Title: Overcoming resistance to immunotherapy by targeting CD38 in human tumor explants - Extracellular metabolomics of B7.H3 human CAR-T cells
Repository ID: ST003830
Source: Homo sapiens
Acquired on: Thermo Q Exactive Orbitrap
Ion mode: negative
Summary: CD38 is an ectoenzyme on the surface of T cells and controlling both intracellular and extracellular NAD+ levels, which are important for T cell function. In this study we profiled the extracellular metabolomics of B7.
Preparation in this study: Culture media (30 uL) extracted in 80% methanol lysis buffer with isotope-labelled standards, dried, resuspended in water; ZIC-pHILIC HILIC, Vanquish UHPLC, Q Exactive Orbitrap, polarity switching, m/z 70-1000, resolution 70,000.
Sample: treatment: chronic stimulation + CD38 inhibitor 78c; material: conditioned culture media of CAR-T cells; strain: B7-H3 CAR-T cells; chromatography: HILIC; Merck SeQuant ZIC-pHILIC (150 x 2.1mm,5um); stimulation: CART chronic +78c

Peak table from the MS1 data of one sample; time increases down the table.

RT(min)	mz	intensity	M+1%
5.98	217.083	3.4e5	-
6.00	298.989	2.7e6	-
6.00	132.091	2.6e6	-
6.00	403.068	1.1e6	-
6.00	222.011	7.4e5	-
6.00	128.072	6.2e5	-
6.00	136.101	6.1e5	-
6.00	367.068	5.8e5	-
6.00	176.092	4.9e5	-
6.00	340.051	3.7e5	-
6.00	314.982	3.2e5	-
6.00	366.071	2.9e5	-
6.02	145.014	2.3e6	-
6.02	262.097	2.2e6	-
6.02	306.054	1.8e6	-
6.02	130.048	9.3e5	-
6.02	178.072	8.8e5	-
6.02	130.104	7.3e5	-
6.02	359.079	7.0e5	-
6.02	189.004	5.1e5	-
6.02	326.104	2.7e5	-
6.04	226.996	1.0e6	-
6.04	327.100	9.6e5	-
6.04	201.040	6.0e5	-
6.04	261.042	5.2e5	-
6.04	269.050	4.0e5	-
6.04	225.051	3.0e5	-
6.04	307.067	2.8e5	-
6.06	130.094	1.7e6	-
6.06	172.025	1.0e6	-
6.06	275.057	1.0e6	-
6.06	261.061	6.6e5	-
6.06	301.020	3.7e5	-
6.06	365.090	3.0e5	-
6.06	161.009	3.0e5	-
6.08	89.015	8.5e5	-
6.08	299.057	3.7e5	-
6.08	179.056	3.6e5	-
6.08	243.051	3.4e5	-
6.10	187.033	2.8e6	-
6.10	130.096	7.8e5	-
6.10	206.067	5.7e5	-
6.10	228.993	5.0e5	-
6.10	277.056	3.6e5	-
6.10	375.074	3.3e5	-
6.12	187.026	6.7e5	-
6.12	293.033	5.6e5	-
6.12	243.031	5.1e5	-
6.12	274.061	3.3e5	-
6.12	148.991	2.7e5	-
6.14	337.041	9.0e5	-
6.14	302.000	4.6e5	-
6.14	116.035	2.9e5	-
6.14	130.050	2.9e5	-
6.14	137.035	2.7e5	-
6.15	186.036	7.2e5	-
6.15	187.110	5.9e5	-
6.15	219.077	5.8e5	-
6.15	83.025	4.4e5	-
6.15	367.014	3.6e5	-
6.17	155.001	1.2e6	-
6.17	288.040	8.4e5	-
6.17	144.030	2.7e5	-
6.19	186.053	7.4e5	-
6.19	288.053	4.2e5	-
6.19	90.030	3.8e5	-
6.19	177.040	3.6e5	-
6.21	225.064	1.3e6	-
6.21	89.047	9.2e5	-
6.21	112.988	3.2e5	-
6.23	128.029	6.1e5	-
6.23	190.035	4.6e5	-
6.23	263.040	3.3e5	-
6.23	384.029	3.0e5	-
6.25	187.055	7.0e5	-
6.25	187.013	4.8e5	-
6.27	192.998	2.5e6	-
6.27	114.024	1.6e6	-
6.27	385.025	1.0e6	-
6.27	116.050	1.0e6	-
6.27	186.054	9.8e5	-
6.27	166.054	9.2e5	-
6.27	233.030	8.4e5	-
6.27	364.052	8.4e5	-
6.27	99.009	7.9e5	-
6.27	187.058	4.9e5	-
6.27	190.049	4.4e5	-
6.27	257.077	3.4e5	-
6.27	925.720	3.1e5	-
6.29	229.082	2.0e6	-
6.29	354.107	1.2e6	-
6.29	201.088	7.2e5	-
6.29	172.018	4.1e5	-
6.29	340.071	3.1e5	-
6.31	89.033	5.7e5	-
6.31	187.069	3.7e5	-
6.33	322.040	6.3e5	-
6.33	429.154	5.1e5	-
6.33	299.068	4.4e5	-
6.33	142.066	3.9e5	-
6.33	117.019	3.6e5	-
6.35	298.989	2.3e6	-
6.35	89.021	2.0e6	-
6.35	188.049	1.5e6	-
6.35	211.008	8.8e5	-
6.35	222.011	8.3e5	-
6.35	319.078	5.9e5	-
6.35	192.002	5.9e5	-
6.35	89.034	5.3e5	-
6.35	89.035	4.7e5	-
6.35	149.994	2.9e5	-
6.37	100.040	6.2e5	-
6.37	285.085	4.7e5	-
6.37	163.025	3.4e5	-
6.37	149.043	3.2e5	-
6.37	309.026	2.7e5	-
6.40	279.059	2.5e6	-
6.40	283.068	3.9e5	-
6.40	240.049	3.3e5	-
6.40	153.054	2.8e5	-
6.44	158.061	4.5e5	-
6.44	159.015	3.4e5	-
6.46	186.975	4.3e5	-
6.46	280.063	3.5e5	-
6.48	128.030	9.8e5	-
6.48	89.002	8.9e5	-
6.48	323.041	6.9e5	-
6.48	89.034	4.9e5	-
6.50	121.050	2.8e6	-
6.50	225.024	1.1e6	-
6.50	166.054	8.3e5	-
6.50	128.041	5.4e5	-
6.50	303.001	2.6e5	-
6.52	349.125	2.6e5	-
6.54	322.045	3.3e5	-
6.54	251.094	3.0e5	-
6.56	187.052	1.5e6	-
6.56	219.076	3.0e5	-
6.58	128.030	8.3e5	-
6.58	147.047	5.9e5	-
6.58	243.081	5.0e5	-
6.58	220.065	2.7e5	-
6.59	128.031	5.4e5	-
6.63	270.101	4.9e5	-
6.63	202.119	4.2e5	-
6.63	232.020	3.0e5	-
6.65	89.027	2.0e6	-
6.67	89.034	4.2e5	-
6.71	172.958	2.1e6	-
6.71	155.001	1.3e6	-
6.71	232.924	9.5e5	-
6.71	99.006	7.7e5	-
6.71	107.036	4.8e5	-
6.71	89.029	3.0e5	-
6.73	310.096	6.6e5	-
6.73	223.082	2.9e5	-
6.77	122.024	3.0e5	-
6.79	254.015	2.9e6	-
6.79	153.030	2.9e5	-
6.81	198.954	3.1e5	-
6.83	111.008	1.2e6	-
6.83	236.004	6.4e5	-
6.83	142.998	4.2e5	-
6.83	277.073	3.2e5	-
6.85	306.058	4.0e5	-
6.92	155.001	1.4e6	-
6.96	209.949	2.7e6	12
6.96	146.082	9.2e5	-
6.96	243.899	3.5e5	-
6.96	194.905	3.4e5	-
6.96	240.902	3.1e5	-
7.00	339.927	3.5e5	-
7.00	357.938	2.9e5	-
7.04	201.025	2.3e6	12
7.04	257.986	1.6e6	-
7.04	275.996	3.9e5	-
7.06	217.083	4.6e5	-
7.06	341.120	4.5e5	-
7.06	107.036	3.0e5	-
7.06	297.990	2.9e5	-
7.08	155.001	1.4e6	-
7.08	141.017	1.3e6	-
7.08	364.037	7.1e5	-
7.10	302.000	7.4e5	-
7.10	307.067	4.6e5	-
7.12	320.062	2.8e6	17
7.12	302.051	2.0e6	33
7.12	408.090	1.9e6	-
7.12	227.960	1.8e6	-
7.12	430.084	1.4e6	-
7.12	171.077	1.2e6	-
7.12	188.092	1.0e6	-
7.12	270.046	7.3e5	-
7.12	230.066	3.6e5	-
7.12	283.085	3.6e5	-
7.14	295.033	1.5e6	-
7.14	210.038	8.4e5	-
7.14	99.008	7.8e5	-
7.14	216.051	7.1e5	-
7.14	177.040	6.4e5	-
7.14	324.033	6.4e5	-
7.14	199.072	6.1e5	-
7.14	439.090	6.1e5	-
7.14	152.083	5.8e5	-
7.14	185.056	5.7e5	-
7.14	339.068	5.3e5	-
7.14	116.035	4.7e5	-
7.14	365.135	4.7e5	-
7.14	196.061	4.4e5	-
7.14	169.062	4.0e5	-
7.14	176.056	3.4e5	-
7.14	91.739	3.0e5	-
7.15	126.020	2.9e6	-
7.15	153.067	2.8e6	-
7.15	365.036	2.1e6	-
7.15	165.067	1.9e6	-
7.15	142.998	1.7e6	-
7.15	273.072	1.3e6	-
7.15	259.045	1.2e6	-
7.15	292.082	1.2e6	-
7.15	230.103	1.0e6	-
7.15	329.051	1.0e6	-
7.15	116.066	1.0e6	-
7.15	131.010	1.0e6	-
7.15	191.031	1.0e6	-
7.15	151.051	9.6e5	-
7.15	228.087	9.2e5	-
7.15	248.077	8.5e5	-
7.15	293.114	8.5e5	-
7.15	83.014	8.1e5	-
7.15	141.019	8.0e5	-
7.15	155.010	7.1e5	-
7.15	150.067	6.9e5	-
7.15	317.068	6.8e5	-
7.15	218.067	6.5e5	-
7.15	328.067	6.5e5	-
7.15	163.061	6.2e5	-
7.15	201.113	5.9e5	-
7.15	171.066	5.2e5	-
7.15	82.030	4.9e5	-
7.15	73.029	4.9e5	-
7.15	169.086	4.9e5	-
7.15	114.020	4.8e5	-
7.15	345.063	4.6e5	-
7.15	213.040	4.5e5	-
7.15	256.093	4.3e5	-
7.15	489.820	3.8e5	-
7.15	339.123	3.8e5	-
7.15	299.113	3.6e5	-
7.15	204.051	3.3e5	-
7.15	342.043	3.3e5	-
7.15	243.050	3.3e5	-
7.15	211.072	3.2e5	-
7.15	74.025	2.8e5	-
7.17	201.040	2.5e6	-
7.17	231.051	2.5e6	-
7.17	168.078	2.0e6	-
7.17	259.129	1.7e6	18
7.17	128.046	1.5e6	-
7.17	246.061	1.4e6	-
7.17	139.999	1.3e6	-
7.17	226.083	1.2e6	-
7.17	98.025	1.0e6	-
7.17	383.046	1.0e6	-
7.17	228.099	9.1e5	-
7.17	274.056	8.7e5	-
7.17	149.045	8.2e5	-
7.17	247.045	8.1e5	-
7.17	155.046	8.0e5	-
7.17	417.067	7.4e5	-
7.17	377.072	7.3e5	-
7.17	289.056	7.3e5	-
7.17	244.046	6.9e5	-
7.17	152.035	6.7e5	-
7.17	109.040	6.6e5	-
7.17	193.035	6.5e5	-
7.17	135.056	6.0e5	-
7.17	298.055	5.6e5	-
7.17	154.998	5.6e5	-
7.17	188.056	5.2e5	-
7.17	110.024	5.1e5	-
7.17	363.057	5.0e5	-
7.17	273.042	4.8e5	-
7.17	203.067	4.7e5	-
7.17	156.030	4.6e5	-
7.17	174.040	4.6e5	-
7.17	389.053	3.8e5	-
7.17	221.066	3.8e5	-
7.17	312.120	3.7e5	-
7.17	207.051	3.4e5	-
7.17	202.072	3.2e5	-
7.17	235.045	3.1e5	-
7.17	242.067	3.1e5	-
7.17	210.088	2.8e5	-
7.19	124.988	2.8e6	-
7.19	277.056	1.7e6	-
7.19	335.062	1.7e6	-
7.19	203.037	1.3e6	-
7.19	331.067	8.7e5	-
7.19	178.072	8.5e5	-
7.19	123.056	8.1e5	-
7.19	165.991	7.4e5	-
7.19	317.018	7.1e5	-
7.19	197.056	7.0e5	-
7.19	198.040	6.5e5	-
7.19	169.014	5.3e5	-
7.19	389.084	5.1e5	-
7.19	174.016	5.1e5	-
7.19	158.046	4.3e5	-
7.19	285.025	4.2e5	-
7.19	273.061	3.7e5	-
7.19	140.035	3.3e5	-
7.21	199.024	2.0e6	-
7.21	180.033	1.7e6	-
7.21	229.083	1.2e6	-
7.21	117.069	9.1e5	-
7.21	203.019	7.2e5	-
7.21	158.014	7.0e5	-
7.21	330.063	6.1e5	-
7.21	381.030	4.0e5	-
7.21	234.061	3.9e5	-
7.21	226.035	3.6e5	-
7.21	341.066	3.5e5	-
7.21	227.019	3.3e5	-
7.21	273.025	2.9e5	-
7.23	86.025	2.3e6	-
7.23	319.040	3.9e5	-
7.23	292.067	3.8e5	-
7.23	407.094	3.0e5	-
7.25	200.020	1.3e6	-
7.25	278.062	8.1e5	-
7.25	339.104	7.0e5	-
7.25	121.082	4.7e5	-
7.25	116.037	3.9e5	-
7.25	427.133	3.3e5	-
7.25	238.020	3.2e5	-
7.25	301.067	3.0e5	-
7.25	256.236	2.7e5	-
7.27	254.015	2.8e6	7
7.27	120.070	2.2e6	-
7.27	159.066	2.1e6	-
7.27	283.118	9.7e5	-
7.27	245.030	8.3e5	-
7.27	186.077	7.0e5	-
7.27	205.035	5.0e5	-
7.27	116.104	4.0e5	-
7.27	391.088	2.8e5	-
7.29	214.021	2.3e6	-
7.29	161.009	2.0e6	-
7.29	304.067	1.1e6	-
7.29	236.004	7.5e5	-
7.29	187.097	4.6e5	-
7.29	208.059	3.5e5	-
7.29	241.035	3.1e5	-
7.29	115.053	2.6e5	-
7.31	152.023	1.1e6	-
7.31	319.067	9.6e5	-
7.31	108.020	5.6e5	-
7.31	229.035	5.2e5	-
7.31	280.068	4.1e5	-
7.31	123.902	3.8e5	-
7.31	197.045	3.3e5	-
7.33	170.997	1.6e6	-
7.33	99.009	9.4e5	-
7.33	88.040	6.5e5	-
7.33	203.056	4.0e5	-
7.33	186.041	3.4e5	-
7.33	325.042	2.9e5	-
7.35	148.044	1.8e6	-
7.35	263.040	7.3e5	-
7.35	173.056	5.7e5	-
7.35	157.123	3.8e5	-
7.35	114.062	3.5e5	-
7.36	166.054	1.5e6	-
7.36	100.985	1.1e6	-
7.36	152.996	9.6e5	-
7.36	278.938	7.4e5	-
7.36	311.040	5.8e5	-
7.36	215.837	4.6e5	-
7.36	137.035	4.3e5	-
7.36	177.999	4.2e5	-
7.36	212.004	4.1e5	-
7.36	266.029	4.0e5	-
7.38	227.067	8.4e5	-
7.38	156.078	6.8e5	-
7.38	318.064	4.2e5	-
7.38	294.179	4.1e5	-
7.38	284.041	4.0e5	-
7.38	169.098	2.8e5	-
7.38	318.932	2.7e5	-
7.38	343.053	2.6e5	-
7.40	100.040	8.7e5	-
7.40	115.053	7.4e5	-
7.40	391.032	6.3e5	-
7.40	213.051	3.5e5	-
7.40	137.104	3.4e5	-
7.40	145.050	3.3e5	-
7.42	293.997	1.3e6	-
7.42	361.077	4.5e5	-
7.42	121.050	3.6e5	-
